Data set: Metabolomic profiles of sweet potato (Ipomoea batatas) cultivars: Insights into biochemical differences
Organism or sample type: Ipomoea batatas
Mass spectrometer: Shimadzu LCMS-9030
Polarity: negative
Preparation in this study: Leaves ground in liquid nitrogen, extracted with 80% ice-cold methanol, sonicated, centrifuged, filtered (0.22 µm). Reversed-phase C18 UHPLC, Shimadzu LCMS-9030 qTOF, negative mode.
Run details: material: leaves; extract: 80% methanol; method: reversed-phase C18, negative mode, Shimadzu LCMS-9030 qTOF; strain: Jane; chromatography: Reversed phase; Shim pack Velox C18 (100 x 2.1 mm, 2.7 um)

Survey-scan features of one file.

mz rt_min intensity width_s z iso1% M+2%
791.1633 3.70 2.3e3 6 - - -
563.1403 3.70 2.0e3 8 1 34 -
837.2062 3.70 1.8e3 2 - - -
247.0823 3.70 1.7e3 4 - - -
625.1423 3.70 1.7e3 5 - - -
779.2046 3.70 1.6e3 4 - - -
627.1554 3.70 1.4e3 6 - - -
724.1608 3.70 1.2e3 7 - - -
757.1941 3.70 1.2e3 3 - - -
517.1521 3.70 1.2e3 4 - - -
793.1612 3.70 9.7e2 2 - - -
509.0885 3.70 2.1e3 5 1 33 -
793.1704 3.70 1.1e3 4 - - -
802.1876 3.70 1.0e3 4 - - -
818.1741 3.70 9.7e2 6 - - -
587.2169 3.70 9.4e2 3 - - -
281.1395 3.71 3.2e3 4 1 24 -
725.1728 3.71 2.8e3 6 - - -
883.1965 3.71 1.8e3 8 - - -
563.1777 3.71 1.7e3 4 - - -
652.1863 3.71 1.4e3 7 - - -
463.1244 3.71 1.2e3 4 - - -
566.2952 3.71 1.1e3 6 - - -
657.1898 3.71 1.1e3 6 - - -
896.2059 3.71 1.1e3 2 - - -
413.1093 3.71 1.1e3 4 - - -
491.1213 3.71 1.0e3 4 - - -
708.1739 3.71 9.9e2 1 - - -
557.0960 3.71 9.4e2 3 - - -
375.1310 3.71 2.9e3 4 1 30 -
421.1367 3.71 2.6e3 3 1 31 -
587.1058 3.71 2.4e3 4 - - -
842.1718 3.71 1.8e3 4 1 60 -
666.6483 3.71 1.4e3 6 - - -
495.1731 3.71 1.2e3 3 - - -
929.2323 3.71 1.2e3 6 - - -
953.2029 3.71 1.2e3 6 - - -
603.1366 3.71 9.9e2 4 - - -
537.1738 3.71 1.3e3 2 - - -
430.1443 3.72 1.6e3 3 - - -
479.2502 3.72 1.3e3 4 - - -
395.0987 3.72 2.9e3 4 - - -
723.1583 3.72 2.6e3 8 - - -
597.0795 3.72 2.4e3 4 1 31 -
371.0777 3.72 2.3e3 1 - - -
338.0958 3.72 2.2e3 4 - - -
619.1314 3.72 2.1e3 6 - - -
245.0932 3.72 2.0e3 4 - - -
409.5911 3.72 1.9e3 4 2 49 -
710.1482 3.72 1.7e3 4 - - -
667.1484 3.72 1.5e3 7 - - -
277.1560 3.72 1.4e3 3 - - -
585.1835 3.72 1.2e3 2 - - -
601.1772 3.72 1.2e3 5 - - -
261.1343 3.72 1.1e3 4 - - -
697.1611 3.72 1.1e3 2 - - -
472.1546 3.72 1.1e3 7 - - -
217.1082 3.72 1.1e3 3 - - -
626.1448 3.72 1.0e3 3 - - -
522.1110 3.72 1.0e3 4 - - -
884.1978 3.72 9.9e2 4 - - -
411.0398 3.72 9.7e2 3 - - -
294.0976 3.73 2.6e3 4 1 20 -
575.1412 3.73 2.5e3 5 1 41 -
469.1385 3.73 1.5e3 5 - - -
313.0722 3.73 1.4e3 4 - - -
720.1586 3.73 1.3e3 5 - - -
653.1720 3.73 1.3e3 2 - - -
752.1694 3.73 1.2e3 2 - - -
781.1845 3.73 1.2e3 3 - - -
503.1228 3.73 9.8e2 3 - - -
397.1136 3.73 9.5e2 6 - - -
528.1121 3.73 9.4e2 9 - - -
485.1310 3.73 3.8e3 3 1 33 -
583.2049 3.73 1.7e3 3 1 51 -
653.1794 3.73 1.6e3 4 - - -
433.5990 3.73 1.5e3 6 - - -
751.1579 3.73 1.4e3 6 - - -
524.1318 3.73 1.3e3 4 - - -
737.1775 3.73 1.3e3 4 - - -
616.1327 3.73 1.2e3 4 - - -
305.1061 3.73 1.1e3 3 - - -
475.1437 3.73 1.1e3 3 - - -
543.1190 3.73 1.1e3 2 - - -
755.1825 3.73 1.0e3 6 - - -
465.1171 3.73 9.5e2 1 - - -
529.1121 3.73 3.3e3 4 - - -
706.1705 3.73 2.1e3 17 - - -
692.1618 3.73 2.0e3 8 - - -
441.1405 3.73 1.9e3 3 - - -
690.1492 3.73 1.3e3 8 - - -
664.1350 3.73 1.2e3 4 - - -
526.1093 3.73 1.2e3 2 2 53 -
635.1634 3.73 1.2e3 2 - - -
586.1325 3.73 1.2e3 10 - - -
621.0930 3.73 1.1e3 3 - - -
741.1715 3.73 1.1e3 4 - - -
850.2008 3.73 1.1e3 4 - - -
643.1322 3.73 1.1e3 4 - - -
736.1893 3.73 1.0e3 2 - - -
